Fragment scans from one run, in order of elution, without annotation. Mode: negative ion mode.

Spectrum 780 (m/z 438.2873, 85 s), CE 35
(423.2350 816)
(415.8891 767)
(400.3804 761)
(383.3490 746)
(354.2169 724)
(335.8970 999)
(140.8735 770)
(135.9555 738)
(66.9253 826)

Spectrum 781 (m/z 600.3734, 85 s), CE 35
(587.9100 999)
(553.1871 957)
(412.8053 837)
(395.9427 953)
(361.7532 913)
(200.7792 898)
(191.2379 825)
(94.9093 801)

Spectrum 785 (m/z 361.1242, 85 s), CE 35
(333.1172 118)
(221.0012 88)
(207.2350 82)
(203.9757 95)
(112.0261 103)
(67.0393 79)
(61.9878 999)
(61.9620 87)

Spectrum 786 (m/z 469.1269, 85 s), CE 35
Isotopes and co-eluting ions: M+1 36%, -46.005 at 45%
(423.1219 977)
(399.0416 229)
(349.0983 220)
(333.0719 999)
(315.0614 377)
(127.8780 226)
(125.0166 249)
(118.9528 194)
(112.9848 369)
(111.0959 234)

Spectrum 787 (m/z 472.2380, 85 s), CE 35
(283.9434 700)
(243.8642 705)
(196.8273 725)
(139.0065 999)
(126.0363 747)

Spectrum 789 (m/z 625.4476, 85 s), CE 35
(571.4972 516)
(546.1015 557)
(456.1087 471)
(447.1577 999)
(333.3159 544)
(315.0616 887)
(293.1748 927)
(236.1044 619)
(233.8713 456)
(221.1538 841)
(181.0545 428)

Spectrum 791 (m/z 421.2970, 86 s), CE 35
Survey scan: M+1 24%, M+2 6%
(376.1050 434)
(373.3424 223)
(358.2856 347)
(244.0089 999)
(90.0271 296)
(89.0238 655)

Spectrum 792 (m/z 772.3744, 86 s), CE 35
(726.4804 730)
(714.2196 453)
(608.9738 462)
(594.3790 999)
(521.4462 512)
(474.9109 513)
(462.2837 888)
(341.9444 574)
(268.9097 453)
(230.0304 389)
(167.0158 360)
(141.0905 391)

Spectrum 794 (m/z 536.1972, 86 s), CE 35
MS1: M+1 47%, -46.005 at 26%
(490.1937 488)
(440.4956 268)
(358.0945 999)
(324.9352 261)
(311.2844 283)
(225.9981 424)
(139.1246 250)

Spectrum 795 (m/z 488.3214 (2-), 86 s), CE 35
(906.8104 194)
(629.2695 157)
(543.7294 157)
(426.6826 147)
(424.5228 155)
(390.6008 145)
(315.5668 136)
(230.9773 150)
(221.6905 149)
(217.9207 152)
(187.9554 150)
(178.3142 131)
(173.4092 999)
(173.4000 250)

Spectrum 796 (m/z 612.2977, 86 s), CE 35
(542.4243 684)
(533.6158 658)
(480.2956 999)
(443.5252 681)
(374.2789 655)
(344.2270 600)
(344.0420 620)
(148.1250 675)
(112.9848 768)

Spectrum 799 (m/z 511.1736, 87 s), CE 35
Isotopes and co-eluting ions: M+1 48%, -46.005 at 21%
(465.1678 680)
(461.2991 96)
(454.2400 89)
(407.0829 93)
(333.0717 999)
(315.0610 370)
(273.2631 95)
(238.9310 95)
(185.1187 91)
(153.0239 92)
(84.9234 88)
(75.0233 81)

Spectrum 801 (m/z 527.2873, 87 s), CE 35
(481.2828 514)
(411.2396 133)
(391.2327 999)
(348.6957 152)
(323.7821 133)
(322.9030 298)
(322.8444 162)
(276.9241 129)
(254.9154 354)
(215.0124 136)
(186.9284 382)
(126.8661 142)
(75.9861 128)

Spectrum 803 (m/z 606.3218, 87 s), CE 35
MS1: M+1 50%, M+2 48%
(293.9980 999)
(205.9532 763)
(177.9668 862)
(171.1315 771)
(149.1335 739)
(141.9399 732)
(104.0224 790)

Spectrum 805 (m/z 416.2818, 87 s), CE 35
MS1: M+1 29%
(228.9165 161)
(173.4039 999)
(166.7337 167)
(124.5924 152)
(95.9873 149)
(84.0086 562)

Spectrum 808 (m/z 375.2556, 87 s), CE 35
(319.2109 311)
(260.8822 339)
(252.8960 284)
(232.0937 279)
(102.9562 999)
(90.0291 302)

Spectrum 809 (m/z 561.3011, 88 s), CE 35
(507.9717 899)
(391.9964 999)
(387.8568 953)
(282.3101 841)
(158.1365 791)
(140.0099 877)
(130.1259 881)
(83.0230 785)
(77.0555 792)

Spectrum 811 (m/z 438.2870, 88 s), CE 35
(431.6374 132)
(189.2044 125)
(173.4099 999)
(173.4006 371)
(124.5940 158)
(82.2843 119)
(80.7402 130)

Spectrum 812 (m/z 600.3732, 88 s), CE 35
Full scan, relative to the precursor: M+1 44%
(554.3688 999)
(547.1447 421)
(500.6543 460)
(480.2969 416)
(387.1754 373)
(373.3477 382)
(215.7552 457)
(104.0472 383)

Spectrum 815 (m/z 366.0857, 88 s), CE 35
(366.0866 999)
(322.0969 710)
(294.1017 828)
(282.9821 536)
(227.9766 664)
(211.1792 598)
(123.0249 637)
(97.0822 649)
(81.9853 504)
(73.9879 598)
(73.0943 536)
(69.0492 713)

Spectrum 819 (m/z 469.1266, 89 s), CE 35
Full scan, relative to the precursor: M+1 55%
(423.1215 999)
(389.9193 167)
(333.0719 937)
(315.0609 445)
(137.0273 247)
(131.8322 173)
(115.8974 199)
(77.9668 174)
(71.0027 186)
(69.0439 174)

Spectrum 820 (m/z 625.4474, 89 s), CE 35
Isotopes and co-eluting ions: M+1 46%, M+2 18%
(596.4244 260)
(579.2557 570)
(460.5643 242)
(447.1561 731)
(326.3059 262)
(315.0609 377)
(293.1745 864)
(261.1242 230)
(236.1044 999)
(221.1535 805)
(203.0621 243)
(143.0908 277)

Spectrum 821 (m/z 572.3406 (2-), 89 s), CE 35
(1137.8533 174)
(1033.6389 164)
(896.1836 155)
(526.3358 967)
(508.3249 214)
(480.2946 448)
(471.1281 144)
(356.9872 151)
(289.9335 145)
(285.6460 136)
(173.4071 999)
(147.3271 227)
(147.3170 242)
(147.3078 438)

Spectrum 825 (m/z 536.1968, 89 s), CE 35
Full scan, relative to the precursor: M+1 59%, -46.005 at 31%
(490.1920 647)
(358.0957 999)
(334.2413 194)
(225.9987 473)
(210.8253 181)
(186.0273 205)
(90.9416 169)

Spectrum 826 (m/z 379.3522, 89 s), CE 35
(350.2795 101)
(346.4052 99)
(174.9552 999)
(161.0538 87)
(146.9603 312)

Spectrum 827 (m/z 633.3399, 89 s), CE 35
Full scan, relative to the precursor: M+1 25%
(613.7648 998)
(435.3401 999)
(401.6565 906)
(397.7660 976)
(316.8802 871)
(312.8138 942)
(281.0801 994)
(213.0836 938)
(183.1192 941)
(84.8772 827)

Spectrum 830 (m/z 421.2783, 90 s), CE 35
(375.2722 277)
(357.2819 458)
(357.2603 73)
(89.0238 999)

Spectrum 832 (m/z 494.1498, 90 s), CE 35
(448.1450 999)
(358.0967 389)
(339.3072 384)
(316.0483 762)
(274.0768 311)
(225.9985 607)
(157.8831 366)
(147.1895 359)
(133.1721 325)
(129.0977 308)
(125.8456 298)

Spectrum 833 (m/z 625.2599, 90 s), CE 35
(579.2581 414)
(447.1581 686)
(293.1747 999)
(236.1041 803)
(221.1536 681)
(220.1460 348)
(166.9387 296)

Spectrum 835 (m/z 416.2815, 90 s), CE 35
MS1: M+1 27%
(199.2364 702)
(179.9837 783)
(127.0151 700)
(84.0087 999)

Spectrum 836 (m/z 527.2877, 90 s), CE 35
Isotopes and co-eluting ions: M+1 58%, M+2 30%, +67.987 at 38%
(481.2827 533)
(391.2319 999)
(289.3567 168)
(262.0004 131)
(223.0516 155)
(85.1072 131)

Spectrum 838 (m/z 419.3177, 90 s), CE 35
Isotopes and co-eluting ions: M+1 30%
(376.1045 619)
(244.0091 999)
(225.9988 374)
(139.9716 275)
(116.8483 235)
(97.0185 275)
(89.0237 644)
(87.9385 322)

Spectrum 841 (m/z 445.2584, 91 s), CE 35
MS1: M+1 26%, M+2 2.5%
(112.9849 999)
(68.9952 373)

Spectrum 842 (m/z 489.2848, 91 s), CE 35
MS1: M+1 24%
(112.9849 999)
(68.9952 300)

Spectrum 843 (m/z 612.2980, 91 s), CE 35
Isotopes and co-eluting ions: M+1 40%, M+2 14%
(276.0663 41)
(112.9849 999)

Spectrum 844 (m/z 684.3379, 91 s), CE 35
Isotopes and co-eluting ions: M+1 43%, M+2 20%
(665.4919 40)
(168.0839 44)
(112.9848 999)
(104.9363 44)
(81.9733 44)

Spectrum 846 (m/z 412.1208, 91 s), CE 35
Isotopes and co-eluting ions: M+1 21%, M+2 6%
(112.9849 999)
(68.9952 412)

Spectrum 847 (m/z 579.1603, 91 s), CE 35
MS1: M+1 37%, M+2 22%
(566.2142 75)
(523.1499 75)
(323.1450 64)
(184.1546 67)
(114.9963 65)
(112.9849 999)

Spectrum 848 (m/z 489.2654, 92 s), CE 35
(112.9849 999)
(68.9952 292)

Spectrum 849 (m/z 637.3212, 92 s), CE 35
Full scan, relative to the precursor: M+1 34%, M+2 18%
(619.0227 83)
(561.6003 77)
(387.4724 89)
(282.9856 77)
(136.9803 66)
(112.9849 999)

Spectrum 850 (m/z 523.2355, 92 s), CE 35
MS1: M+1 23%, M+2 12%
(453.3301 213)
(391.2322 155)
(112.9849 999)
(106.0047 163)
(71.9769 154)

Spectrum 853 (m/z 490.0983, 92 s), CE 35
(183.0351 42)
(113.9883 54)
(112.9849 999)
(68.9952 301)

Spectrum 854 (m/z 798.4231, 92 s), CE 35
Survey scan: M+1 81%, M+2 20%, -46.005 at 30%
(157.0054 407)
(130.1013 325)
(129.1645 331)
(127.9274 270)
(127.0256 365)
(115.0450 307)
(112.9850 999)
(107.0076 265)
(95.0300 251)
(94.9836 236)

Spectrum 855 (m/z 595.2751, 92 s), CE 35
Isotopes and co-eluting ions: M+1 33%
(385.9885 125)
(325.8383 162)
(281.0701 148)
(149.9122 135)
(126.0588 138)
(118.9887 137)
(112.9849 999)
(108.0939 116)
(100.9217 147)
(93.0305 128)
(86.9094 121)

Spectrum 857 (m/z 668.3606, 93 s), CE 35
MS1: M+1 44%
(319.7170 174)
(279.9406 183)
(165.9409 201)
(112.9850 999)
(105.8774 157)

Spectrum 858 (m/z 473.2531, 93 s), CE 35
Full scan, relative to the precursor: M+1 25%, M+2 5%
(112.9849 999)
(68.9952 313)

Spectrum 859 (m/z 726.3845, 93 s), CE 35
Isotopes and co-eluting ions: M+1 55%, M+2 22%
(621.6661 118)
(425.2416 101)
(204.2461 112)
(112.9857 999)
(98.8641 116)
(95.0480 94)

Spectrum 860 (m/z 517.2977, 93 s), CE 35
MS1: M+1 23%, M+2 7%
(402.8501 44)
(113.9885 50)
(112.9849 999)
(99.9754 41)
(78.9478 45)

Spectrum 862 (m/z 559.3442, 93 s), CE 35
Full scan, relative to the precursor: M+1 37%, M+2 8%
(421.8767 43)
(411.2020 52)
(339.9969 53)
(310.3707 50)
(120.9638 47)
(112.9849 999)
(84.9038 45)

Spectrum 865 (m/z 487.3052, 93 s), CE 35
(467.1551 54)
(428.1963 56)
(408.6548 56)
(373.2758 63)
(263.1207 53)
(239.7411 53)
(219.1231 53)
(171.0934 55)
(127.8843 53)
(112.9849 999)
(102.9615 51)
(93.0091 55)
(90.1133 57)
(68.9952 407)

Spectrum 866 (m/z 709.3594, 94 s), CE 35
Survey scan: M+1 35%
(709.3509 228)
(411.3868 223)
(117.8835 235)
(112.9856 999)

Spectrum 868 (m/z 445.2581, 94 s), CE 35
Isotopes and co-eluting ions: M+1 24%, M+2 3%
(112.9849 999)
(68.9952 362)

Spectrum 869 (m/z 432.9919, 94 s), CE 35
(432.9924 999)
(389.0031 532)
(328.9854 345)
(217.9676 251)
(138.1099 216)
(128.1079 241)
(127.1654 262)
(112.9849 699)
(68.9954 399)

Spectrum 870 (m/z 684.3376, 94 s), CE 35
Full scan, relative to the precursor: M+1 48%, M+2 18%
(173.4109 999)
(173.4012 920)
(136.4111 135)
(136.0041 116)
(124.5646 122)
(112.9848 608)

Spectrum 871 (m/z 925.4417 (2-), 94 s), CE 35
(1051.3683 79)
(1022.0721 88)
(957.0993 87)
(925.4417 999)
(879.4268 125)
(861.4433 141)
(810.3850 103)
(561.3846 75)
(371.2480 77)
(215.5596 68)
(209.0108 75)
(173.4077 570)
(168.7533 66)

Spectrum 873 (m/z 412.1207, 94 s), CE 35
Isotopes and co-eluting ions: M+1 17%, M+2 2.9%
(112.9849 999)
(68.9952 416)

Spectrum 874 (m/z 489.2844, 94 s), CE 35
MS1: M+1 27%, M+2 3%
(112.9849 999)
(68.9952 280)

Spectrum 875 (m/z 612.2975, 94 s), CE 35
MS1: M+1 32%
(235.7550 41)
(222.2343 40)
(120.8741 41)
(112.9849 999)

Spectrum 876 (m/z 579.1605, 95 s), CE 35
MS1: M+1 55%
(488.1589 91)
(385.3097 87)
(322.7646 78)
(321.0339 85)
(182.8850 77)
(175.9786 72)
(122.0097 107)
(112.9849 999)
(106.8869 73)
(92.0557 82)

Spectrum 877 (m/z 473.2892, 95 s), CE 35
(112.9849 999)
(68.9952 309)

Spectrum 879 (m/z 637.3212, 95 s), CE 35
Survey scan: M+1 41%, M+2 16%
(629.6498 110)
(629.1177 104)
(619.7184 97)
(384.7249 91)
(341.8019 94)
(320.0169 103)
(173.9203 103)
(130.9984 104)
(112.9849 999)

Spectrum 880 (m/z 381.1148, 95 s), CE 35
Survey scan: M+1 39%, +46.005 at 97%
(309.1286 85)
(299.6848 72)
(112.9850 999)
(68.9952 485)

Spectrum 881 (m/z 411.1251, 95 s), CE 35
(330.3286 96)
(158.0031 104)
(144.8897 95)
(140.9358 86)
(112.9849 999)
(88.9252 85)
(78.8979 83)
(68.9953 326)

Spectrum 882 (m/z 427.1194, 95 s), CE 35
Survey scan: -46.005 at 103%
(357.0387 92)
(323.6783 107)
(268.9818 506)
(213.9359 99)
(179.9882 103)
(141.1248 117)
(115.0473 87)
(112.9849 999)
(91.9672 90)
(75.9722 86)
(68.9952 485)

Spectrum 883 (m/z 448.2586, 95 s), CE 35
(379.2701 55)
(360.2140 52)
(354.6558 49)
(313.3283 49)
(290.0204 59)
(281.7758 56)
(190.0792 56)
(155.8289 56)
(149.9661 58)
(113.9883 122)
(112.9849 999)
(79.0756 54)
(68.9952 343)

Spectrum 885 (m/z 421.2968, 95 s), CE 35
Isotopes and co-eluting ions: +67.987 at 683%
(316.9813 390)
(305.1625 140)
(301.3615 137)
(266.9861 131)
(226.1140 116)
(171.0080 112)
(154.1353 102)
(112.9849 512)
(89.0238 999)
(68.9953 223)

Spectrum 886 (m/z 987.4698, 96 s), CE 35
(941.4580 999)
(940.9917 925)
(625.4227 672)
(336.1858 471)
(280.7535 519)
(238.1377 493)
(213.2167 405)
(166.8698 398)
(133.9477 409)
(119.9796 344)

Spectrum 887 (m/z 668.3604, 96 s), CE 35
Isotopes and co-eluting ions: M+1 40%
(346.1213 112)
(310.9004 136)
(301.6832 97)
(142.9973 122)
(122.8324 128)
(112.9849 999)

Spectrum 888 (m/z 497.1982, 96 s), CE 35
(482.4622 70)
(392.0479 84)
(383.2065 109)
(240.9853 73)
(192.8263 72)
(162.8810 65)
(157.8081 64)
(128.8947 67)
(125.9998 71)
(112.9849 999)
(74.0480 63)

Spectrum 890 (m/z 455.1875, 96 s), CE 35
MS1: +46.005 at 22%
(409.2436 109)
(400.8105 59)
(391.2312 88)
(341.1960 65)
(256.1089 53)
(209.1280 57)
(207.0298 56)
(183.0937 64)
(112.9849 999)
(68.9952 353)

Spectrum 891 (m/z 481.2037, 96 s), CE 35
(367.2136 179)
(335.1787 121)
(148.0446 126)
(112.9849 999)
(68.9952 261)

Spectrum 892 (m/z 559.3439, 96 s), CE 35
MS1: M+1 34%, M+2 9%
(113.9884 53)
(112.9849 999)

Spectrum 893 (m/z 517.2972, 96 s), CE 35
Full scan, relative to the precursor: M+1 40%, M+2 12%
(113.9882 74)
(112.9849 999)

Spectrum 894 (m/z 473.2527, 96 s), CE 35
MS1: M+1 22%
(112.9849 999)
(68.9952 290)

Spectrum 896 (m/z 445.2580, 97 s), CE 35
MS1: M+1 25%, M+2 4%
(112.9849 999)
(68.9952 350)

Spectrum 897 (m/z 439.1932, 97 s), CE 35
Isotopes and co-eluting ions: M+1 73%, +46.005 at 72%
(407.3217 89)
(339.1276 96)
(231.8477 119)
(223.2594 95)
(164.9542 91)
(152.9850 80)
(124.0451 89)
(112.9850 999)
(85.1153 88)
(68.9952 249)
(66.9780 86)

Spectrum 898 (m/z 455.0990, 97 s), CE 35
(409.2440 83)
(391.2318 68)
(112.9849 999)
(68.9952 262)

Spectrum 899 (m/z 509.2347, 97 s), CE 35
(509.2325 295)
(463.2295 368)
(443.0691 205)
(334.3138 191)
(263.0764 168)
(164.2003 190)
(112.9849 999)

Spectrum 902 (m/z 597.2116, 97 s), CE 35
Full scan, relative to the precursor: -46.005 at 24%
(555.1362 94)
(398.0910 78)
(328.3209 65)
(268.1783 63)
(217.8731 96)
(112.9849 999)

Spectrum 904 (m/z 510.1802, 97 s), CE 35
(370.3061 77)
(237.2161 85)
(112.9849 999)
(102.8994 72)
(101.8713 104)
(80.9150 75)

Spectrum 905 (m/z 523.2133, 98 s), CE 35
(183.1311 66)
(164.9539 76)
(145.8944 84)
(137.8868 74)
(112.9849 999)
(102.8766 77)
(100.9379 74)

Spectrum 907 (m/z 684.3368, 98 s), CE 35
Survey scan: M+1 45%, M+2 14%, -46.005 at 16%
(643.3533 42)
(641.6375 50)
(638.3201 72)
(620.3907 51)
(526.2570 41)
(112.9848 999)

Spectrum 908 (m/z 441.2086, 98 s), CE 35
(112.9849 999)
(68.9952 290)

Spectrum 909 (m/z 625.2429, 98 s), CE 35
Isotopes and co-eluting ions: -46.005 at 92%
(579.2908 258)
(573.6056 66)
(511.2528 54)
(465.6951 55)
(463.8018 65)
(373.0764 59)
(350.0630 73)
(327.2012 61)
(274.1783 66)
(242.9978 63)
(149.9278 57)
(124.9718 60)
(120.1291 54)
(112.9849 999)

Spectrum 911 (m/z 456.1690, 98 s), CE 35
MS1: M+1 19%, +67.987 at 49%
(410.2029 82)
(112.9849 999)
(68.9952 248)

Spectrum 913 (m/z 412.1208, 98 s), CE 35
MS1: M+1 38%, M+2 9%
(112.9849 999)
(68.9952 381)

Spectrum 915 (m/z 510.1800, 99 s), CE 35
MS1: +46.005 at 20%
(466.2407 136)
(112.9849 999)

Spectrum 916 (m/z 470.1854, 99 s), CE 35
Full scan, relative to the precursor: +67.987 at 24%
(424.2191 113)
(424.1866 50)
(112.9849 999)
(68.9952 261)

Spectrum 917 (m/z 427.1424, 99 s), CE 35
(342.9788 59)
(112.9849 999)
(68.9974 46)
(68.9952 305)

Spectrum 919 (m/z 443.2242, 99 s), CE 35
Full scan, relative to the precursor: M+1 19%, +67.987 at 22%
(397.2200 42)
(112.9849 999)
(68.9952 287)

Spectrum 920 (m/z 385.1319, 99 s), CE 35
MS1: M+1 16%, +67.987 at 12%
(339.1654 78)
(112.9849 999)
(68.9952 382)

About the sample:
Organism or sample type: Homo sapiens
Acquired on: Obitrap ID-X Tribrid
This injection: time: 872 days post-mortem; decomposition stage: Skeletonised; method: HILIC, negative ESI, metabolomics; material: tibial bone; clinical group: deceased body donor
Study: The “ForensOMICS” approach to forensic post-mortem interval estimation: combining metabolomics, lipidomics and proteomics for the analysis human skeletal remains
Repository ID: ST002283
